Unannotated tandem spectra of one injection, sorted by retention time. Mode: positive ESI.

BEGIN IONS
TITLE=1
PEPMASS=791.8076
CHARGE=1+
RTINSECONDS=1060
57.069 47
83.087 30
115.056 51
133.086 65
158.191 65
184.205 34
186.220 34
268.302 58
369.385 981
370.386 61
391.365 69
393.374 65
394.376 41
395.397 122
397.413 171
421.398 50
423.339 37
423.431 999
424.432 60
692.997 39
END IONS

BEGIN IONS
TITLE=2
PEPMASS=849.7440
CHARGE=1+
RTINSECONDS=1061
65.964 53
81.030 54
104.105 32
140.143 38
343.134 33
355.070 44
369.383 35
391.364 35
397.412 57
420.767 48
435.369 34
453.180 33
453.336 724
453.479 55
481.369 999
481.559 40
482.369 44
565.471 38
803.731 49
818.579 30
849.741 762
END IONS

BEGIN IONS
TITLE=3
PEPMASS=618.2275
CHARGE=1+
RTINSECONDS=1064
99.115 65
101.057 100
109.096 36
114.048 10
239.236 64
262.078 115
263.228 50
267.165 63
301.204 116
302.201 11
323.220 76
334.153 42
349.037 15
367.281 86
390.243 29
390.944 15
391.138 16
392.369 19
456.812 17
479.361 42
484.370 28
533.230 37
554.320 17
560.353 11
586.254 10
594.037 27
600.432 49
618.226 999
END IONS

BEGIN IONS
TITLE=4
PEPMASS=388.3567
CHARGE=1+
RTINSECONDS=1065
73.042 40
90.977 137
99.062 266
99.090 21
115.034 268
115.951 65
129.052 185
134.942 104
153.107 80
169.968 78
213.203 91
234.069 66
281.258 137
300.705 118
306.233 28
310.252 75
317.176 152
324.227 639
338.116 236
388.359 999
END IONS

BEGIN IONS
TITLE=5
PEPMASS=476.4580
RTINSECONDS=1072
57.069 34
108.081 912
222.182 27
231.197 41
369.323 45
397.051 29
397.413 584
428.357 54
441.318 28
444.157 100
459.303 37
469.865 36
470.795 49
476.457 999
END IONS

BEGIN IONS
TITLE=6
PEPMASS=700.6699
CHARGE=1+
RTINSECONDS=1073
60.078 34
184.071 52
298.852 34
332.293 198
335.303 147
388.351 46
391.366 999
392.367 66
515.984 34
550.179 34
END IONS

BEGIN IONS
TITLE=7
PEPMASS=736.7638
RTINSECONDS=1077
323.229 21
369.384 578
370.386 36
371.392 52
423.427 26
568.941 23
695.932 33
704.298 19
704.417 24
721.314 23
736.764 999
END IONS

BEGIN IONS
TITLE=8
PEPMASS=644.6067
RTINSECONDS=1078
248.101 10
332.293 151
334.267 20
335.123 24
335.305 194
338.337 20
369.384 6
389.357 27
469.353 6
483.369 10
498.364 21
583.363 6
609.066 10
612.224 7
612.336 11
612.382 37
612.519 16
612.800 22
613.368 8
613.423 13
621.589 15
626.857 17
627.365 13
627.436 19
644.606 999
END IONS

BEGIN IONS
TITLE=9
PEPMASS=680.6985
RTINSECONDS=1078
313.321 690
314.322 69
369.385 276
370.392 89
371.390 36
485.189 34
676.797 73
680.702 999
END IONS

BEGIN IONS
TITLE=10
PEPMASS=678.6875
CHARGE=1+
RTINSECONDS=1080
57.069 48
71.083 49
81.032 36
97.064 45
157.101 45
313.321 531
314.322 33
368.391 43
369.384 999
473.065 38
512.363 38
550.321 54
600.298 32
END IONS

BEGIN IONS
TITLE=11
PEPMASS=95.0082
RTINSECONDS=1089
62.946 123
64.996 66
66.935 17
75.001 67
85.991 23
92.992 117
93.035 6
95.010 999
END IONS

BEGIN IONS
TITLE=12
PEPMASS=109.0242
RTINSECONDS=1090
76.929 72
77.042 69
79.013 307
84.960 186
109.024 999
END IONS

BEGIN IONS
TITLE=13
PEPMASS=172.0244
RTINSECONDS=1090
131.114 38
136.016 14
138.987 36
139.947 95
146.936 30
146.949 9
147.838 7
149.002 33
155.108 48
155.964 110
156.012 7
158.927 11
172.025 999
END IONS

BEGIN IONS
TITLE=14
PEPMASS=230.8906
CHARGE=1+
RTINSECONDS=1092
58.960 46
84.960 999
98.975 77
114.968 104
118.917 146
124.941 87
129.056 257
138.962 59
150.962 53
151.000 105
152.956 107
155.015 61
156.891 972
157.021 66
166.914 73
166.958 88
172.055 52
173.054 130
173.902 78
180.975 300
181.004 85
182.986 123
183.014 92
184.919 88
186.902 82
198.939 468
199.004 142
199.020 126
END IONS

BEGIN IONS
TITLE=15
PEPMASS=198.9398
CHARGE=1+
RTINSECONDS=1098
58.067 88
71.049 196
74.931 91
81.034 108
84.959 999
88.952 202
106.930 108
109.020 65
120.954 326
124.937 83
134.978 147
135.021 235
136.985 217
137.038 186
148.950 153
149.905 200
150.966 347
151.000 127
152.902 121
152.981 70
154.954 96
166.956 296
167.044 186
170.918 97
180.976 365
181.138 57
183.157 58
198.940 205
END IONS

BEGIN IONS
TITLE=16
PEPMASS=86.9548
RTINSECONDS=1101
56.942 16
57.071 44
84.956 56
86.956 999
END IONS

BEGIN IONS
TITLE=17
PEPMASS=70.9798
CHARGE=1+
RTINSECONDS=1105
53.038 143
70.979 999
END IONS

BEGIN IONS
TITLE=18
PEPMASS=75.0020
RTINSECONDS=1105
50.971 116
58.971 180
63.169 23
63.972 11
65.976 249
75.003 999
END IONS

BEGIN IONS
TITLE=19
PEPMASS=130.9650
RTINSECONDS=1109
84.960 999
86.973 146
98.935 33
98.950 60
98.986 39
100.932 93
103.007 49
130.965 411
END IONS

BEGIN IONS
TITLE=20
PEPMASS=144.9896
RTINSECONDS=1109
71.927 70
84.960 524
85.120 31
86.111 27
88.933 106
88.952 106
94.974 40
98.988 40
100.930 92
101.006 77
112.923 47
114.948 84
116.955 92
119.015 72
144.991 999
END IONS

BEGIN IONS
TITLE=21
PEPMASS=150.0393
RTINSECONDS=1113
55.934 33
76.007 43
84.960 156
85.962 67
87.960 115
99.960 44
102.947 206
104.964 189
116.985 346
117.972 956
117.989 577
119.950 91
119.987 999
132.028 53
140.946 37
150.038 399
END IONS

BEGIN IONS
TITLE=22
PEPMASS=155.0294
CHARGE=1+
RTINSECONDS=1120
56.992 35
60.987 77
62.979 65
64.998 175
75.002 36
76.998 352
79.014 48
84.960 57
90.902 375
90.977 106
92.992 286
95.009 999
105.002 44
106.954 212
109.025 72
121.001 31
122.929 166
123.002 68
124.967 126
134.897 42
136.932 137
137.007 32
152.904 43
END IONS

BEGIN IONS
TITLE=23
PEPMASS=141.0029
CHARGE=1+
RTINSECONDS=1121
59.007 224
62.981 289
63.939 41
64.935 138
64.949 103
75.003 112
75.971 136
76.929 636
76.998 126
78.967 578
79.013 999
87.942 118
89.018 100
90.020 82
94.959 189
95.008 77
96.925 191
97.081 137
107.008 102
108.923 91
108.946 204
108.975 663
109.024 611
113.933 119
120.984 140
121.045 89
122.947 359
122.999 134
END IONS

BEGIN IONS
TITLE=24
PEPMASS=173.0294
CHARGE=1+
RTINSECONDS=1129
68.978 48
76.927 127
78.965 48
84.959 126
88.978 45
94.961 328
108.976 293
110.956 129
116.932 72
118.920 33
120.976 165
122.947 72
122.967 114
124.965 999
136.936 169
138.986 315
140.955 105
141.002 726
144.932 36
144.957 82
154.975 653
END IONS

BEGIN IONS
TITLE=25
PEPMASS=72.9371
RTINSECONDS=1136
50.489 315
58.969 999
58.994 129
60.988 278
61.090 139
72.937 658
END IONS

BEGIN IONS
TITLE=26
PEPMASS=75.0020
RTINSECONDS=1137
56.966 158
75.003 999
END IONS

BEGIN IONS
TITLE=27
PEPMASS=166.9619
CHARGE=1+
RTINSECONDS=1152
58.943 97
84.960 999
86.974 70
88.953 794
90.969 59
93.013 47
101.965 64
102.933 155
104.954 219
106.980 267
107.029 69
116.931 52
116.962 80
116.984 56
118.969 89
120.089 57
120.955 455
121.005 75
127.924 66
130.906 43
132.953 57
134.961 65
136.985 221
138.960 58
148.961 69
148.999 110
150.923 69
157.964 50
END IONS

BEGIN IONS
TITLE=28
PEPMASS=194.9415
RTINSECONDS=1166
84.957 999
121.120 31
130.965 550
138.963 179
148.943 205
148.974 269
149.004 230
158.969 174
159.014 65
162.955 132
162.986 324
163.032 65
163.916 50
163.973 72
171.905 438
176.973 437
176.989 201
END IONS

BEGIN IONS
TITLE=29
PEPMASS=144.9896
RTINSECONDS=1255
65.899 49
84.960 483
88.953 77
101.003 53
107.028 15
108.915 35
116.929 80
116.945 53
126.994 74
128.138 17
144.992 999
END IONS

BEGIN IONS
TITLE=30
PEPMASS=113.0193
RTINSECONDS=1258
84.959 377
84.992 54
85.002 36
92.992 54
95.008 999
95.057 61
113.019 670
END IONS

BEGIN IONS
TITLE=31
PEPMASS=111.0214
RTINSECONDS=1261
60.984 31
74.997 39
82.986 49
84.956 39
92.945 153
92.974 97
92.999 132
93.013 999
111.022 657
END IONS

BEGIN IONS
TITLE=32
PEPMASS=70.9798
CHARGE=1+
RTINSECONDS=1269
53.038 409
55.978 227
56.963 947
56.978 163
57.228 140
68.964 752
70.981 999
END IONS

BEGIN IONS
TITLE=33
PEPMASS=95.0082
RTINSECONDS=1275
62.982 93
64.997 114
76.997 32
85.990 35
92.991 115
95.008 999
END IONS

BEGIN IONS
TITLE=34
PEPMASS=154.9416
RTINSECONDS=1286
67.052 59
80.993 63
84.958 119
90.948 69
95.007 36
95.086 38
108.987 80
110.990 115
118.920 31
122.928 174
123.003 999
126.949 43
126.988 111
127.032 109
136.929 715
136.984 293
137.025 133
154.941 247
END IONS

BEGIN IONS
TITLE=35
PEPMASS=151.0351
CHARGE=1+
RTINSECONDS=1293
56.943 243
56.963 380
60.938 102
68.983 290
78.986 84
86.953 430
88.912 155
88.968 678
88.998 413
89.112 71
90.902 80
94.932 188
100.934 486
101.006 264
103.015 999
104.935 496
104.955 217
104.990 312
106.944 60
107.071 272
107.928 136
114.957 363
114.985 93
122.949 629
125.933 246
132.903 660
132.986 63
133.024 809
END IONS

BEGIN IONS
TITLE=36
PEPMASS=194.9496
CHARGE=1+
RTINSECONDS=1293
84.960 999
98.984 129
104.960 99
112.966 51
114.960 38
118.975 68
120.956 58
122.969 56
130.966 52
132.955 120
138.967 88
140.961 83
146.918 38
148.947 119
150.962 159
156.958 86
158.937 54
162.952 37
166.959 57
194.951 80
END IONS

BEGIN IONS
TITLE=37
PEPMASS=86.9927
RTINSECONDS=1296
68.982 737
86.993 999
END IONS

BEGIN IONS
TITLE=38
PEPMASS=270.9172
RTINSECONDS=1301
83.020 91
216.940 90
232.929 68
238.949 209
245.166 23
252.883 158
252.907 650
252.949 200
252.994 23
253.024 43
253.906 72
261.829 33
270.915 999
END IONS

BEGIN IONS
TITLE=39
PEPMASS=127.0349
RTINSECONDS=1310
70.982 51
75.004 39
95.006 186
99.938 138
99.957 21
108.941 72
109.024 360
110.944 98
127.036 999
END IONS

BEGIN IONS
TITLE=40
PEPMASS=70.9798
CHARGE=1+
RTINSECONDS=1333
56.965 693
68.964 52
70.979 999
END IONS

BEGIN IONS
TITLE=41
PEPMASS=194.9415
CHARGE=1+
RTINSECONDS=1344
78.946 73
84.959 999
96.935 59
104.958 61
107.048 33
116.978 88
120.954 263
121.012 83
130.990 40
132.939 150
132.950 117
134.923 156
138.960 114
139.057 55
144.914 163
144.940 93
148.910 50
150.093 80
150.964 546
153.913 169
156.953 62
158.954 48
159.181 41
166.960 114
176.934 63
176.961 49
END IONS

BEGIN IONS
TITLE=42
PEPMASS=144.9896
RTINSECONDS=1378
84.960 285
85.022 48
88.928 31
98.986 172
100.931 147
101.030 35
101.986 47
122.933 32
126.984 62
127.037 86
128.936 152
144.991 999
END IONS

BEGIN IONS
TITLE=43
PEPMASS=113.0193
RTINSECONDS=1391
56.943 39
60.985 49
67.976 54
84.959 398
94.937 88
94.976 105
95.008 999
113.019 833
END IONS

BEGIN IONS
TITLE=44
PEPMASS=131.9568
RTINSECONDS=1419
55.935 360
56.962 49
83.925 79
84.960 327
85.944 504
85.961 298
86.953 340
87.991 275
88.965 41
92.992 154
99.937 208
100.931 95
101.940 999
103.952 190
103.996 137
113.941 222
114.059 109
114.988 129
129.934 38
END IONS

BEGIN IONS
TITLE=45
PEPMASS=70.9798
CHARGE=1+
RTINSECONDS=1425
53.038 198
70.981 999
END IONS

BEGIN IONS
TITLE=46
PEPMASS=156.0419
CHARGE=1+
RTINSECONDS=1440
60.987 310
78.985 239
89.970 838
91.946 148
92.989 212
95.007 168
107.953 200
112.050 999
112.959 268
116.933 108
118.946 80
121.938 644
125.056 81
138.018 221
156.040 81
END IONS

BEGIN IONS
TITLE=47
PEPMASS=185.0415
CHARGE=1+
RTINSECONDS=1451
60.988 65
84.959 142
88.075 86
88.951 316
88.975 56
93.069 120
104.960 97
106.974 250
116.931 57
118.976 61
120.922 125
120.953 373
122.969 145
130.993 39
136.984 999
138.140 69
138.962 158
148.957 161
152.979 274
154.994 121
155.882 31
156.889 120
166.958 346
166.995 422
180.908 47
END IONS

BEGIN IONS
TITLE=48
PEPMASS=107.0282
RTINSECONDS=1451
59.005 10
70.981 34
77.016 117
78.949 28
78.982 25
78.999 91
88.954 233
88.993 205
89.018 91
89.049 7
97.957 192
98.007 7
107.029 999
END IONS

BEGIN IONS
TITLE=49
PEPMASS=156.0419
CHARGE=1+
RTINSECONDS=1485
58.072 199
58.958 250
78.986 999
79.020 35
80.020 86
89.998 74
107.953 264
109.978 453
112.048 292
120.951 392
156.039 662
END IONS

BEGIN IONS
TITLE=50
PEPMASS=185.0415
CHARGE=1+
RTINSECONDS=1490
84.958 145
88.952 150
102.967 92
104.956 150
106.978 227
110.957 104
118.943 79
120.953 317
122.969 999
124.974 161
126.930 180
134.891 60
136.934 45
136.985 835
138.934 184
138.964 681
141.085 126
148.958 300
149.000 234
152.979 538
153.002 75
154.988 300
156.889 235
166.941 97
166.959 412
166.991 83
END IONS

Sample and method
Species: Mus musculus
Instrument: 6545 Q-TOF LC/MS
Latitude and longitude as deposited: 40.00 N, 83.02 W
Extract: chloroform-methanol-water (1:3:1)
Health: ARDS model
Material: bronchoalveolar lavage fluid
Treatment: LPS ARDS plus IL4 engineered EVs
Project: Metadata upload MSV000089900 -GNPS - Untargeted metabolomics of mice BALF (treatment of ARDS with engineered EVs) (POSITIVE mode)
